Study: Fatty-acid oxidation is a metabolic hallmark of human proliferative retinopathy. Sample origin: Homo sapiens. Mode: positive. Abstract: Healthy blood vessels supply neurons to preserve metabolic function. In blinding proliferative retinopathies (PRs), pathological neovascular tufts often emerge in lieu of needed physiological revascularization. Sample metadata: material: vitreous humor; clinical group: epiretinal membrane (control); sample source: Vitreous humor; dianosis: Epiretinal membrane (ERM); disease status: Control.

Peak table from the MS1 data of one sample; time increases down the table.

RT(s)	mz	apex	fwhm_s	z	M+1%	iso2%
553	241.031	2.7e5	8	-	-	-
554	116.071	3.3e5	2	-	-	-
554	79.021	3.2e5	152	-	-	-
554	157.108	1.3e5	2	-	-	-
555	118.065	5.9e5	11	-	-	-
555	70.065	1.3e5	2	-	-	-
555	214.084	1.1e5	14	-	-	-
555	84.960	1.1e6	7	-	-	-
555	141.959	4.7e5	16	-	-	-
555	281.053	2.7e5	8	1	8	-
555	349.041	1.2e5	8	-	-	-
556	141.000	8.0e5	16	-	-	-
556	179.090	4.1e5	6	1	10	-
556	213.066	7.9e4	5	-	-	-
556	130.098	9.5e5	4	1	6	-
556	158.092	9.5e5	6	-	-	-
556	116.071	8.3e5	3	-	-	-
556	213.075	5.0e5	6	-	-	-
556	157.109	2.3e5	5	-	-	-
556	409.160	1.8e5	5	1	16	-
556	387.178	1.6e5	5	-	-	-
556	235.057	1.4e5	6	-	-	-
556	415.177	1.2e5	4	-	-	-
556	180.074	1.0e5	5	-	-	-
556	174.857	8.6e4	6	-	-	-
556	343.024	7.5e4	7	-	-	-
556	403.150	7.4e4	4	-	-	-
557	371.213	1.1e6	4	1	12	-
557	219.083	9.3e5	6	1	6	-
557	349.231	7.6e5	4	1	16	-
557	259.072	2.8e5	6	-	-	-
557	276.101	2.1e5	6	1	14	-
557	393.195	1.9e5	5	1	19	-
557	254.093	1.4e5	6	-	-	-
557	175.382	1.4e5	6	-	-	-
557	450.213	1.1e5	5	-	-	-
557	477.147	9.4e4	5	-	-	-
557	425.132	7.6e4	4	-	-	-
557	144.102	2.8e5	2	-	-	-
557	127.098	9.2e4	7	-	-	-
557	300.098	9.0e4	6	-	-	-
557	297.026	6.8e4	7	-	-	-
558	175.128	9.2e4	3	-	-	-
558	159.096	6.7e4	5	-	-	-
558	217.155	2.1e5	5	1	11	-
558	298.083	7.3e4	6	-	-	-
559	157.170	2.4e5	4	-	-	-
559	179.064	7.1e4	41	-	-	-
561	214.085	8.8e4	13	-	-	-
561	115.087	4.2e5	3	-	-	-
561	70.065	3.0e5	2	-	-	-
561	112.087	2.4e5	5	-	-	-
562	84.960	8.8e5	5	-	-	-
563	177.061	2.6e5	6	-	-	-
563	239.032	1.1e5	5	-	-	-
563	217.050	7.9e4	6	-	-	-
564	141.114	1.7e5	9	-	-	-
564	157.084	9.3e4	9	-	-	-
564	250.178	8.9e4	7	-	-	-
565	288.922	1.7e5	9	-	-	-
565	141.001	7.6e5	9	-	-	-
565	214.084	1.0e5	8	-	-	-
565	129.052	9.6e4	8	-	-	-
566	130.086	1.2e6	2	-	-	-
566	118.065	5.5e5	6	-	-	-
566	191.077	4.6e5	2	-	-	-
567	144.982	8.9e5	6	-	-	-
567	217.107	6.4e5	4	-	-	-
567	204.134	1.7e5	10	-	-	-
567	155.079	1.2e5	8	-	-	-
567	133.097	1.2e6	10	1	5	-
568	156.077	8.5e5	3	-	-	-
568	115.087	5.0e5	8	-	-	-
568	253.047	2.3e5	9	1	13	-
568	132.077	1.2e5	9	-	-	-
569	231.065	4.0e5	7	-	-	-
569	148.110	2.7e5	5	-	-	-
569	353.147	2.5e5	6	1	15	-
569	521.235	2.2e5	4	1	13	-
569	226.086	1.7e5	7	-	-	-
569	159.121	1.6e5	5	-	-	-
569	527.252	1.4e5	5	1	21	-
569	347.138	1.2e5	4	-	-	-
569	477.271	1.1e5	5	-	-	-
569	331.165	3.7e5	5	1	13	-
569	359.164	3.2e5	5	1	15	-
569	207.051	1.7e5	5	-	-	-
569	101.107	1.3e5	5	-	-	-
569	499.253	1.3e5	4	-	-	-
569	131.083	1.1e5	5	-	-	-
569	369.120	1.0e5	5	-	-	-
569	112.076	9.7e4	5	-	-	-
569	185.069	9.6e4	4	-	-	-
571	72.081	1.0e6	5	1	4	-
571	176.123	5.8e5	4	-	-	-
571	226.116	1.4e5	5	-	-	-
571	89.107	1.4e5	6	-	-	-
571	321.035	8.5e4	10	-	-	-
573	214.119	1.1e5	4	-	-	-
574	84.960	6.3e5	6	-	-	-
574	100.076	4.5e5	23	-	-	-
575	214.085	7.1e4	10	-	-	-
576	118.065	6.0e5	13	-	-	-
576	182.985	5.7e5	4	-	-	-
576	166.086	3.5e5	15	-	-	-
576	282.905	7.0e4	59	-	-	-
577	149.023	6.6e5	24	-	-	-
577	214.084	1.0e5	4	-	-	-
577	157.074	9.2e4	11	-	-	-
578	110.071	1.1e6	14	1	6	-
578	170.118	2.0e5	5	1	11	-
578	191.139	1.6e5	5	-	-	-
580	84.960	6.2e5	10	-	-	-
580	217.107	5.8e5	14	-	-	-
580	200.041	4.9e5	13	-	-	-
580	240.029	1.4e5	12	-	-	-
580	194.033	8.5e4	11	-	-	-
580	214.084	8.4e4	15	-	-	-
580	156.074	6.7e4	13	-	-	-
581	262.011	1.2e5	13	-	-	-
582	193.974	6.9e4	157	-	-	-
583	188.139	1.1e5	5	-	-	-
585	144.102	1.3e5	10	-	-	-
586	217.107	6.3e5	9	-	-	-
586	126.103	4.0e5	2	-	-	-
588	175.119	1.2e6	2	-	-	-
588	114.091	6.6e5	10	-	-	-
588	118.065	5.3e5	8	-	-	-
588	126.103	5.3e5	4	1	7	-
588	100.076	4.4e5	10	-	-	-
588	74.060	3.3e5	10	-	-	-
588	84.081	1.2e5	6	-	-	-
589	130.086	1.3e6	5	1	5	-
589	205.092	2.1e5	5	-	-	-
589	183.110	2.1e5	6	1	10	-
589	116.107	9.8e4	6	-	-	-
589	204.147	9.1e4	5	-	-	-
589	109.076	7.6e4	6	-	-	-
590	175.119	1.1e6	7	-	-	-
590	162.132	5.0e5	6	-	-	-
591	84.960	5.5e5	8	-	-	-
593	217.107	6.3e5	3	-	-	-
594	149.023	6.4e5	13	-	-	-
594	178.086	1.9e5	5	1	11	-
594	144.982	8.7e5	25	-	-	-
595	188.176	7.0e5	4	1	10	-
596	128.071	7.0e4	125	-	-	-
597	122.071	1.7e5	5	-	-	-
597	265.112	3.4e5	5	1	13	5
597	158.025	7.6e4	4	-	-	-
598	214.085	9.3e4	24	-	-	-
599	84.960	5.2e5	7	-	-	-
599	118.065	5.1e5	4	-	-	-
600	144.982	8.5e5	4	-	-	-
601	175.119	6.3e5	25	-	-	-
601	158.964	6.9e4	123	-	-	-
602	217.107	6.7e5	10	-	-	-
603	118.065	5.6e5	30	-	-	-
603	170.092	9.3e5	3	-	-	-
603	288.922	2.0e5	152	-	-	-
605	226.952	1.1e5	130	-	-	-
605	170.092	9.4e5	4	1	8	-
607	220.935	1.4e5	184	-	-	-
607	244.112	7.8e4	5	-	-	-
609	84.960	4.9e5	196	-	-	-
610	241.155	1.5e5	23	1	14	-
611	142.948	9.1e4	157	-	-	-
612	217.107	7.3e5	10	-	-	-
612	79.021	3.0e5	34	-	-	-
613	114.091	6.9e5	119	-	-	-
613	149.023	6.7e5	27	-	-	-
616	214.084	1.0e5	19	-	-	-
617	217.107	6.1e5	5	-	-	-
618	144.982	8.6e5	30	-	-	-
619	214.084	8.7e4	10	-	-	-
622	146.980	4.0e5	342	-	-	-
626	83.060	4.7e5	186	-	-	-
626	164.930	8.3e4	125	-	-	-
627	220.106	1.2e6	6	1	9	-
627	236.080	3.8e5	6	1	9	6
627	154.134	3.5e5	6	1	7	-
629	229.155	6.2e5	6	1	11	-
630	100.076	4.3e5	34	-	-	-
630	342.063	6.9e4	5	-	-	-
631	296.066	3.1e5	4	1	9	9
631	113.107	2.4e5	8	1	7	-
632	217.107	7.2e5	12	-	-	-
633	118.065	5.7e5	13	-	-	-
633	144.982	8.2e5	13	-	-	-
635	182.985	6.7e5	40	-	-	-
635	214.084	1.0e5	17	-	-	-
636	217.107	6.0e5	2	-	-	-
639	170.092	2.5e5	21	1	8	-
643	214.084	1.0e5	4	-	-	-
646	149.023	7.2e5	64	-	-	-
646	217.107	6.8e5	16	-	-	-
646	118.065	5.7e5	125	-	-	-
646	214.085	1.0e5	13	-	-	-
650	182.985	7.4e5	16	-	-	-
650	144.982	7.8e5	10	-	-	-
